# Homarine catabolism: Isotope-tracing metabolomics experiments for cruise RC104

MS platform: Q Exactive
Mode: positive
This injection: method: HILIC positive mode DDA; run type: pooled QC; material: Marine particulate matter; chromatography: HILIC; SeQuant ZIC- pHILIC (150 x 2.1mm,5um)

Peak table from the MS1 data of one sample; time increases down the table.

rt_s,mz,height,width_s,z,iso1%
634,397.0446,1.6e4,42,-,-
634,141.0669,1.5e4,29,-,-
634,73.0348,1.1e4,40,-,-
635,722.0162,2.0e4,40,-,-
635,367.5475,1.8e4,17,-,-
635,608.0089,1.3e4,41,-,-
635,115.5575,1.3e4,12,-,-
635,202.1000,1.2e4,12,-,-
635,181.9990,1.1e4,34,-,-
635,126.0375,1.0e4,30,-,-
635,115.0869,9.5e3,10,-,-
635,610.0059,8.6e3,14,-,-
635,527.5553,7.0e3,9,-,-
637,97.0289,6.1e4,19,-,-
637,417.5550,4.6e4,28,-,-
637,877.0693,4.3e4,34,-,-
637,503.0512,3.4e4,36,-,-
637,552.5592,3.2e4,33,-,-
637,553.5575,3.2e4,18,-,-
637,289.0411,2.7e4,38,-,-
637,819.0728,2.4e4,29,-,-
637,551.5605,1.8e4,21,-,-
637,416.5565,1.7e4,31,-,-
637,714.0282,1.7e4,36,-,-
637,876.5693,1.2e4,16,-,-
637,199.0074,1.1e4,15,-,-
637,345.0027,1.0e4,46,-,-
637,117.0662,9.9e3,16,-,-
637,825.0642,9.9e3,11,-,-
637,82.0532,9.1e3,49,-,-
637,134.0966,8.6e3,7,-,-
637,228.2323,7.9e3,32,-,-
638,337.0514,4.8e4,24,-,-
638,311.5485,4.4e4,33,-,-
638,221.9573,2.8e4,53,-,-
638,495.0629,2.5e4,29,-,-
638,202.0937,2.1e4,16,-,-
638,821.0703,2.1e4,42,-,-
638,554.5560,2.0e4,39,-,-
638,743.0950,1.7e4,32,-,-
638,741.0981,1.6e4,44,-,-
638,363.5531,1.3e4,29,-,-
638,710.5703,1.2e4,18,-,-
638,606.5600,1.1e4,15,-,-
638,184.1810,9.1e3,9,-,-
638,274.2741,7.8e3,7,-,-
639,497.0599,6.4e4,33,-,-
639,419.5520,6.0e4,30,-,-
639,871.0783,5.8e4,30,-,-
639,205.9865,4.5e4,58,-,-
639,312.5471,4.3e4,35,-,-
639,163.0602,4.0e4,16,-,-
639,389.0563,4.0e4,41,-,-
639,313.5456,3.4e4,16,-,-
639,217.9631,3.2e4,49,-,-
639,71.0378,3.1e4,32,-,-
639,366.5489,2.7e4,21,-,-
639,367.4973,2.4e4,26,-,-
639,364.5519,2.4e4,21,-,-
639,662.0601,2.3e4,25,-,-
639,712.5673,1.9e4,35,-,-
639,473.5540,1.3e4,12,-,-
639,313.0535,1.3e4,11,-,-
639,471.5566,1.3e4,13,-,-
639,664.0580,1.2e4,26,-,-
639,452.0448,1.2e4,28,-,-
639,223.9610,1.2e4,34,-,-
639,725.0489,1.1e4,23,-,-
639,156.9907,9.5e3,13,-,-
641,442.0598,6.4e4,31,-,-
641,166.9569,5.5e4,61,-,-
641,418.5535,5.5e4,31,-,-
641,164.9599,4.9e4,66,-,-
641,85.0290,4.5e4,15,-,-
641,93.0552,4.5e4,16,-,-
641,609.0570,4.4e4,31,1,42
641,549.0651,4.0e4,25,-,-
641,341.0455,3.6e4,28,-,-
641,310.5500,3.5e4,22,-,-
641,95.0496,2.6e4,12,-,-
641,603.0661,2.5e4,31,-,-
641,209.9808,2.3e4,43,-,-
641,713.5662,2.3e4,29,-,-
641,145.0496,2.1e4,18,-,-
641,91.0395,2.0e4,15,-,-
641,184.9676,1.8e4,36,-,-
641,127.0392,1.8e4,16,-,-
641,874.5728,1.7e4,34,-,-
641,875.5707,1.6e4,30,-,-
641,739.1012,1.4e4,43,-,-
641,422.5476,1.3e4,8,-,-
641,277.0895,1.3e4,15,-,-
641,502.0024,1.2e4,27,-,-
641,183.0865,7.3e3,9,-,-
642,445.0552,7.0e4,22,-,-
642,607.0604,6.8e4,38,-,-
642,501.0540,6.4e4,39,-,-
642,94.5463,6.3e4,26,-,-
642,183.9836,5.9e4,66,-,-
642,450.0480,5.6e4,28,-,-
642,395.0477,5.3e4,35,-,-
642,608.0592,5.0e4,28,-,-
642,195.0106,4.7e4,63,-,-
642,420.5505,4.2e4,29,-,-
642,604.0651,3.5e4,23,-,-
642,365.5502,3.4e4,20,-,-
642,720.0192,3.2e4,61,-,-
642,392.0514,2.6e4,24,-,-
642,658.0667,2.6e4,28,-,-
642,878.0682,2.4e4,24,-,-
642,103.0508,2.1e4,32,-,-
642,421.5490,2.0e4,23,-,-
642,175.1231,1.2e4,55,-,-
642,548.0665,1.2e4,10,-,-
642,501.0041,1.2e4,13,-,-
642,503.0009,1.1e4,9,-,-
642,234.0410,1.1e4,39,-,-
642,223.0966,1.1e4,17,-,-
642,199.1806,9.3e3,24,-,-
643,329.1343,7.1e4,22,-,-
643,207.9835,5.3e4,66,-,-
643,219.9601,5.2e4,62,-,-
643,344.0414,4.2e4,35,-,-
643,660.0634,3.3e4,24,-,-
643,870.0799,3.2e4,39,-,-
643,715.5628,1.8e4,46,-,-
643,550.5622,1.2e4,19,-,-
643,104.0373,9.5e3,115,-,-
643,871.5771,9.4e3,17,-,-
645,166.0533,5.1e4,31,-,-
645,204.1231,3.7e4,23,-,-
645,714.5641,2.0e4,31,-,-
645,230.0468,1.9e4,30,-,-
645,555.5546,1.6e4,31,-,-
645,314.5442,1.5e4,31,-,-
645,115.0591,1.4e4,19,-,-
645,343.0057,1.1e4,42,-,-
645,309.5514,1.1e4,17,-,-
645,161.9873,7.2e3,11,-,-
646,185.9806,3.0e4,50,-,-
646,443.0580,2.1e4,24,-,-
646,187.9844,1.8e4,62,-,-
646,869.0805,1.3e4,23,-,-
646,341.9440,9.6e3,39,-,-
646,409.0144,9.6e3,8,-,-
646,290.9379,9.2e3,21,-,-
646,86.0800,8.0e3,23,-,-
646,86.0970,7.7e3,11,-,-
646,358.5101,7.7e3,18,-,-
646,581.5569,7.5e3,16,-,-
648,213.9814,2.2e4,49,-,-
648,202.1075,1.2e4,27,-,-
648,107.0607,9.0e3,31,-,-
648,172.1526,7.5e3,9,-,-
649,101.1078,5.6e4,30,-,-
649,170.0098,2.5e4,67,-,-
649,500.0053,1.4e4,25,-,-
649,182.9705,1.4e4,45,-,-
649,365.5002,9.3e3,16,-,-
650,172.9909,6.4e4,51,-,-
650,259.1289,5.6e4,15,-,-
650,153.9840,2.0e4,63,-,-
650,236.9867,1.1e4,27,-,-
650,156.1496,9.1e3,16,-,-
650,134.0965,8.7e3,23,-,-
650,99.0558,8.4e3,11,-,-
651,95.0494,2.6e4,8,-,-
651,143.0452,1.3e4,21,-,-
651,186.0543,8.6e3,23,-,-
653,823.0672,1.4e4,47,-,-
653,123.0490,1.3e4,43,-,-
653,330.1376,1.2e4,22,-,-
653,201.1234,1.2e4,21,-,-
653,132.9841,1.0e4,38,-,-
653,286.9437,9.5e3,39,-,-
653,125.0447,9.0e3,20,-,-
654,248.1241,3.4e4,24,-,-
654,168.9541,2.0e4,67,-,-
654,171.9945,1.6e4,46,-,-
654,189.1234,1.4e4,32,-,-
654,140.0819,8.7e3,10,-,-
654,144.1019,8.0e3,19,-,-
654,159.9845,8.0e3,20,-,-
656,124.0065,2.8e4,34,-,-
656,112.0761,1.0e4,43,-,-
656,95.5460,9.6e3,23,-,-
657,114.5587,5.8e4,155,-,-
657,181.9864,5.1e4,66,-,-
657,173.0211,2.8e4,24,-,-
657,172.0068,2.0e4,64,-,-
657,199.9611,1.3e4,55,-,-
657,343.2954,8.4e3,8,-,-
658,174.0874,6.3e4,21,-,-
658,244.2020,4.1e4,11,-,-
658,174.9881,1.8e4,46,-,-
658,269.0397,1.4e4,24,-,-
658,305.0037,1.2e4,10,-,-
658,115.0950,8.8e3,21,-,-
658,223.9544,7.9e3,30,-,-
658,208.9843,6.6e3,15,-,-
